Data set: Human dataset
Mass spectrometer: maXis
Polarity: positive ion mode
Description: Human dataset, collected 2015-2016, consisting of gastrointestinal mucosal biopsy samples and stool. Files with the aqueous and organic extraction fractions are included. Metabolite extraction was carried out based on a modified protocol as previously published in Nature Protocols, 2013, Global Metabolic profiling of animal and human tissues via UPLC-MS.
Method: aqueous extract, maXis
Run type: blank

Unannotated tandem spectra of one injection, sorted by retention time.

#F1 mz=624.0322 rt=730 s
strong (>30%): 622.0286
medium (5-30%): 477.9877 540.0042
weak (<5%): 393.9697 475.9925 558.0140

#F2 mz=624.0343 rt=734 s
strong (>30%): 622.0290
medium (5-30%): 540.0056
weak (<5%): 393.9696 477.9883 558.0150

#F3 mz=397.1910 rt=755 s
strong (>30%): 115.9584
medium (5-30%): 97.9719 103.0089 111.1154 113.9625 116.9624 141.9579 146.9483 154.0489 155.9827 169.9972 199.9743 221.8876 229.9233 264.9994 269.8722 269.9324 274.9313 287.9481 291.9636 292.9936 296.2041 326.9742 331.9063 352.9478 373.9543 375.9529 393.9712

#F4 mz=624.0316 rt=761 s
strong (>30%): 622.0289
medium (5-30%): 477.9883 540.0047
weak (<5%): 393.9686 558.0145

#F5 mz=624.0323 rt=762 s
strong (>30%): 622.0288
medium (5-30%): 477.9874 540.0044
weak (<5%): 393.9690 455.9857 558.0139

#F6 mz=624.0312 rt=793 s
strong (>30%): 622.0289
medium (5-30%): 477.9878 540.0046
weak (<5%): 393.9696 475.9922 558.0153

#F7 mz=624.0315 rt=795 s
strong (>30%): 622.0287
medium (5-30%): 477.9882 540.0045
weak (<5%): 393.9695 475.9922 558.0154

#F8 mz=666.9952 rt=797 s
strong (>30%): 622.0269
medium (5-30%): 540.0020 558.0129 623.0298
weak (<5%): 477.9811 624.0281

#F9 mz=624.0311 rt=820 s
strong (>30%): 622.0290
medium (5-30%): 477.9884 540.0053 558.0157
weak (<5%): 393.9701 455.9876 475.9909

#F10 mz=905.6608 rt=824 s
strong (>30%): 110.0707 120.0810 129.1025 136.0748 159.0900 185.0928 185.1699 213.0861
medium (5-30%): 112.0782 130.0634 155.0811 156.0863 169.0964 173.0898 187.1083 197.1587 199.1099 201.1220 214.1033 216.0998 226.1559 243.1362 244.1313 251.1040 280.1764 330.1747 417.1864 511.2702

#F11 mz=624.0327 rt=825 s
strong (>30%): 622.0291
medium (5-30%): 477.9892 540.0051
weak (<5%): 393.9694 475.9917 558.0151

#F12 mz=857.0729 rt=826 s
strong (>30%): 110.0699 120.0804 129.1014 136.0742 159.0908 201.1217
medium (5-30%): 129.0679 130.0643 137.0801 169.0963 171.0764 173.0917 173.1275 177.0990 186.1232 197.1284 213.1596 215.1372 217.0786 229.1178 232.0720 245.1341 297.1999 298.1445 302.1098 402.1909 500.2755 550.2614

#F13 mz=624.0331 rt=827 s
strong (>30%): 622.0292
medium (5-30%): 477.9880 540.0049
weak (<5%): 393.9697 475.9918 558.0152

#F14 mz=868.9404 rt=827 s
strong (>30%): 110.0710 120.0811 129.1025 130.0627 132.0798 136.0753 143.1195 159.0925 173.1274 200.1460 201.1236 215.1398 230.1174
medium (5-30%): 170.0607 175.0889 182.1311 187.1442 197.1308 211.1472 213.1569 220.1502 228.1332 229.1220 238.1210 244.1369 256.1317 282.1090 288.1494

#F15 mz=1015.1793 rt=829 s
strong (>30%): 110.0714 120.0789 129.1015 201.1223
medium (5-30%): 130.0643 136.0756 138.0526 142.0645 171.1084 173.0882 187.0742 199.0675 204.0828 211.1439 219.1495 231.0932 246.1020 266.1479 317.1858 357.2208 360.1577 463.2444 466.1797 607.3589 677.7654 697.9197 717.3626 795.4493

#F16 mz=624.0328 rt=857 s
strong (>30%): 622.0297
medium (5-30%): 477.9883 540.0046
weak (<5%): 393.9714 475.9943 558.0177 624.0334

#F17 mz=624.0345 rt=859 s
strong (>30%): 622.0293
medium (5-30%): 477.9889 540.0057
weak (<5%): 393.9697 415.9741 455.9851 475.9929 558.0164

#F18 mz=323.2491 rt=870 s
strong (>30%): 149.0210
medium (5-30%): 97.0635 107.0830 109.0988 121.0968 122.0326 123.9793 135.0756 149.0895 150.0238 150.1317 172.1395 176.9875 187.1085 195.1128 205.1882 207.1662 210.0284 210.8791 228.8847 230.8741 244.8958 265.2460 321.2364
weak (<5%): 133.1190 173.0822 186.2177 243.8816

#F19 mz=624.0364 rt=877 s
strong (>30%): 622.0336
medium (5-30%): 477.9904 540.0091
weak (<5%): 331.9558 393.9727 415.9739 455.9902 475.9969 558.0192 624.0383

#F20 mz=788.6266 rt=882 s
strong (>30%): 184.0761
medium (5-30%): 185.0789 603.5432 605.5577 606.5617 788.6266
weak (<5%): 265.2522 352.2897 604.5479

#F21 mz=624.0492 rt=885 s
strong (>30%): 622.0439
medium (5-30%): 540.0195
weak (<5%): 393.9805 455.9959 476.0016 478.0014 558.0298

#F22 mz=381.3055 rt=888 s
strong (>30%): 135.1180 165.1306 175.0274 183.1241 195.1069 197.0582 212.2420 214.2601 215.2678 220.1496 254.2589 257.1500 268.2682 275.0732 295.1383 321.1604 333.2860 338.3521 339.1606 339.2375 366.3274 381.3055
medium (5-30%): 265.1420 279.1035 280.1306 289.2189 335.2274 337.2542

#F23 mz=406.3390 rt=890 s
strong (>30%): 360.3285
medium (5-30%): 50.0470 109.1053 123.1170 135.1204 139.0583 148.9832 149.0268 160.1167 170.9931 173.0083 175.1589 178.1232 181.9398 187.0427 209.9535 211.0293 252.2077 264.2755 267.2697 324.0417 327.1983 337.3401 358.1406 361.3323 397.2858 404.2738 406.3388

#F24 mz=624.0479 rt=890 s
strong (>30%): 622.0441
medium (5-30%): 477.9981 540.0168 558.0294
weak (<5%): 393.9804 455.9978 476.0037 541.0189

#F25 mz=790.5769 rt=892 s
strong (>30%): 184.0774 605.5631
medium (5-30%): 109.1015 185.0813 406.3399 603.5482 604.5547 606.5667
weak (<5%): 125.0044 135.1181 155.0110 183.2105 186.0823 265.2577 267.2741 341.3187 360.3302 607.5712 608.5737 788.6310

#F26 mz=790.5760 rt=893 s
strong (>30%): 184.0779 605.5632
medium (5-30%): 109.1079 124.9991 185.0796 248.2463 265.2560 342.3171 352.2975 603.5494 604.5447 606.5656 788.6326
weak (<5%): 123.1472 135.1193 151.1116 157.1378 166.1685 185.1104 198.9748 235.0315 263.2363 340.3029 341.3177 450.8228 607.5649

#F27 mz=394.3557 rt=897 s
strong (>30%): 394.3544
medium (5-30%): 98.9590 116.9791 126.9794 134.0989 146.0215 158.9949 167.0115 172.9984 174.9952 181.0610 185.0132 185.0776 193.0528 197.0310 201.0483 209.0853 233.8965 251.1774 265.1398 267.2512 296.1614 310.1887 321.2899 323.2695 337.1587 357.2508 392.2279

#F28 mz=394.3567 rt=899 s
strong (>30%): 394.3562
medium (5-30%): 134.0996
weak (<5%): 108.9128 116.9773 135.1030 141.0232 143.0048 145.1078 147.0129 148.0926 148.9863 159.0000 180.1033 184.0785 199.0033 217.9618 219.0372 226.1040 263.1468 273.0901 282.2320 301.2187 322.2624 323.2714 324.2769 346.7307 349.3154 364.8734

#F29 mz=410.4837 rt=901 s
strong (>30%): 410.4817
medium (5-30%): 111.1212 119.9764 126.0098 126.1013 159.0029 165.1726 166.1115 170.9916 174.9628 175.1601 184.0794 184.8889 185.9527 187.1609 189.0174 214.2581 259.8976 264.2703 265.2854 269.0879 276.1741 325.3728 339.3240 367.0684 369.1890 405.6805 408.2671

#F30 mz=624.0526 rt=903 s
strong (>30%): 622.0493
medium (5-30%): 478.0020 540.0220 558.0333
weak (<5%): 393.9809 413.9875 415.9851 476.0060 624.0504
